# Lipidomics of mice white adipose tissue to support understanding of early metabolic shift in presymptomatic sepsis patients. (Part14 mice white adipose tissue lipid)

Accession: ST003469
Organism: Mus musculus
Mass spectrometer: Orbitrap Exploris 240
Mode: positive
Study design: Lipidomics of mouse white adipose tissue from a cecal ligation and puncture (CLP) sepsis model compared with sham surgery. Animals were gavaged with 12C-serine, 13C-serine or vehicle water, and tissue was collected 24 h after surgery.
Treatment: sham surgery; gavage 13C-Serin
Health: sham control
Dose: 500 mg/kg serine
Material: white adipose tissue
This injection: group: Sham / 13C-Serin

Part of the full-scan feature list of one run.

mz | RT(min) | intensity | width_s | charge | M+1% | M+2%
741.195 | 7.64 | 6.1e7 | 7 | 1 | 72 | 58
797.162 | 7.64 | 7.3e6 | 8 | 1 | 69 | 63
781.187 | 7.65 | 6.9e6 | 8 | 1 | 77 | 61
804.264 | 7.68 | 4.1e7 | 7 | 1 | 74 | 60
700.234 | 7.82 | 1.6e8 | 7 | 1 | 67 | 52
784.585 | 7.83 | 6.2e7 | 12 | 1 | 51 | 14
430.380 | 7.83 | 1.2e7 | 8 | 1 | 30 | 5
429.373 | 7.83 | 1.0e7 | 7 | - | - | -
852.230 | 7.84 | 7.6e6 | 8 | 1 | 77 | 68
952.301 | 7.99 | 5.5e7 | 11 | 1 | 90 | 83
815.214 | 8.00 | 7.2e6 | 10 | - | - | -
203.086 | 8.00 | 6.6e6 | 10 | - | - | -
925.392 | 8.01 | 1.4e7 | 8 | 1 | 89 | 48
359.029 | 8.01 | 1.1e7 | 8 | 1 | 26 | -
355.070 | 8.01 | 1.0e7 | 8 | 1 | 33 | -
299.062 | 8.01 | 9.2e6 | 8 | - | - | -
932.270 | 8.01 | 7.3e6 | 10 | 1 | 41 | -
202.078 | 8.02 | 2.5e7 | 10 | 1 | 14 | -
966.316 | 8.02 | 1.9e7 | 11 | 1 | 85 | 66
945.199 | 8.02 | 1.2e7 | 9 | 1 | 82 | 81
889.232 | 8.02 | 1.2e7 | 8 | - | - | -
925.368 | 8.02 | 1.0e7 | 9 | - | - | -
965.297 | 8.02 | 6.5e6 | 9 | - | - | -
924.271 | 8.04 | 2.2e9 | 9 | 1 | 87 | 79
980.333 | 8.04 | 7.8e7 | 8 | 1 | 89 | 75
850.251 | 8.04 | 2.6e7 | 10 | - | - | -
925.173 | 8.04 | 1.0e7 | 10 | 1 | 94 | 56
925.149 | 8.05 | 1.4e7 | 10 | - | - | -
926.147 | 8.05 | 1.3e7 | 10 | 1 | 57 | 25
890.233 | 8.05 | 1.3e7 | 7 | 1 | 65 | 41
743.174 | 8.05 | 1.2e7 | 8 | 1 | 63 | 49
851.252 | 8.07 | 2.0e7 | 11 | - | - | -
766.539 | 8.12 | 7.1e6 | 8 | - | - | -
753.613 | 8.13 | 6.7e7 | 9 | 1 | 48 | 11
908.293 | 8.14 | 3.5e7 | 8 | 1 | 81 | 69
895.279 | 8.14 | 9.4e6 | 9 | 1 | 89 | 43
852.230 | 8.15 | 7.2e7 | 8 | 1 | 82 | 70
857.185 | 8.15 | 1.1e7 | 8 | 1 | 78 | 69
817.193 | 8.15 | 1.1e7 | 8 | 1 | 81 | 68
873.160 | 8.15 | 8.7e6 | 8 | 1 | 74 | 69
880.262 | 8.18 | 3.3e7 | 7 | 1 | 78 | 69
716.523 | 8.19 | 1.4e7 | 9 | 1 | 45 | 13
894.278 | 8.19 | 1.2e7 | 9 | - | - | -
776.233 | 8.26 | 1.3e7 | 10 | 1 | 75 | 59
748.528 | 8.26 | 1.0e7 | 8 | 1 | 48 | 13
910.218 | 8.32 | 7.5e6 | 8 | 1 | 86 | 78
700.235 | 8.34 | 1.4e7 | 8 | 1 | 63 | 45
742.538 | 8.45 | 1.9e7 | 9 | 1 | 47 | 13
638.270 | 8.46 | 9.9e6 | 8 | 1 | 54 | 36
954.154 | 8.68 | 9.7e6 | 9 | 1 | 91 | 80
700.235 | 8.71 | 1.1e7 | 14 | 1 | 67 | 47
632.525 | 8.91 | 1.8e7 | 8 | 1 | 44 | 10
637.480 | 8.91 | 8.4e6 | 8 | 1 | 42 | 9
724.528 | 8.94 | 1.3e7 | 10 | 1 | 45 | 13
1104.171 | 8.94 | 1.2e7 | 13 | 1 | 104 | 105
1044.204 | 9.03 | 7.1e6 | 14 | 1 | 97 | -
734.569 | 9.13 | 2.2e7 | 11 | 1 | 46 | 12
760.585 | 9.46 | 3.6e7 | 13 | 1 | 50 | 13
824.275 | 9.49 | 8.4e6 | 9 | - | - | -
818.279 | 9.53 | 4.4e8 | 9 | 1 | 75 | 61
610.184 | 9.54 | 4.2e7 | 8 | 1 | 57 | 39
823.276 | 9.54 | 2.5e7 | 9 | - | - | -
926.251 | 9.54 | 1.2e7 | 12 | 1 | 91 | 76
846.311 | 9.55 | 1.7e7 | 8 | 1 | 77 | 65
810.601 | 9.73 | 3.2e7 | 10 | 1 | 51 | 15
786.601 | 9.74 | 1.4e7 | 13 | - | - | -
787.604 | 9.78 | 7.1e6 | 13 | - | - | -
834.220 | 9.82 | 5.8e7 | 9 | 1 | 80 | 68
936.234 | 9.82 | 9.4e6 | 10 | 1 | 87 | 80
894.187 | 9.83 | 1.2e8 | 9 | 1 | 85 | 76
922.218 | 9.83 | 1.8e7 | 11 | 1 | 88 | 75
950.249 | 9.83 | 7.1e6 | 10 | 1 | 87 | 80
786.601 | 10.11 | 3.9e8 | 10 | 1 | 49 | 14
808.583 | 10.11 | 1.3e7 | 9 | 1 | 51 | -
1012.268 | 10.13 | 1.0e7 | 11 | 1 | 90 | -
984.237 | 10.15 | 3.7e7 | 10 | 1 | 91 | 83
1014.267 | 10.19 | 8.3e6 | 11 | - | - | -
608.525 | 10.23 | 3.8e7 | 9 | 1 | 41 | 10
613.480 | 10.23 | 1.9e7 | 9 | 1 | 40 | 10
629.454 | 10.23 | 1.2e7 | 9 | 1 | 41 | 14
812.616 | 10.23 | 8.4e6 | 12 | 1 | 51 | 15
1044.204 | 10.27 | 3.2e7 | 10 | 1 | 96 | 92
1100.266 | 10.27 | 7.2e6 | 9 | 1 | 99 | 101
774.253 | 10.38 | 8.9e7 | 8 | 1 | 70 | 61
862.251 | 10.39 | 1.6e7 | 8 | 1 | 66 | 65
819.192 | 10.41 | 1.0e7 | 10 | 1 | 67 | 24
834.220 | 10.43 | 1.6e8 | 10 | 1 | 79 | 68
817.193 | 10.44 | 1.5e7 | 10 | 1 | 80 | -
202.078 | 10.45 | 2.0e7 | 12 | - | - | -
768.554 | 10.45 | 1.8e7 | 10 | - | - | -
999.426 | 10.47 | 9.4e6 | 11 | 1 | 87 | 46
999.399 | 10.47 | 7.7e6 | 8 | 1 | 94 | -
998.289 | 10.48 | 1.5e9 | 11 | 1 | 95 | 91
1055.352 | 10.48 | 4.7e7 | 12 | - | - | -
999.153 | 10.48 | 1.0e7 | 11 | 1 | 94 | 57
769.557 | 10.48 | 8.8e6 | 10 | 1 | 30 | 14
1019.218 | 10.48 | 8.4e6 | 12 | 1 | 89 | 94
999.180 | 10.48 | 8.3e6 | 11 | 1 | 86 | 53
1059.351 | 10.48 | 7.2e6 | 12 | - | - | -
359.028 | 10.48 | 6.7e6 | 10 | 1 | 33 | 26
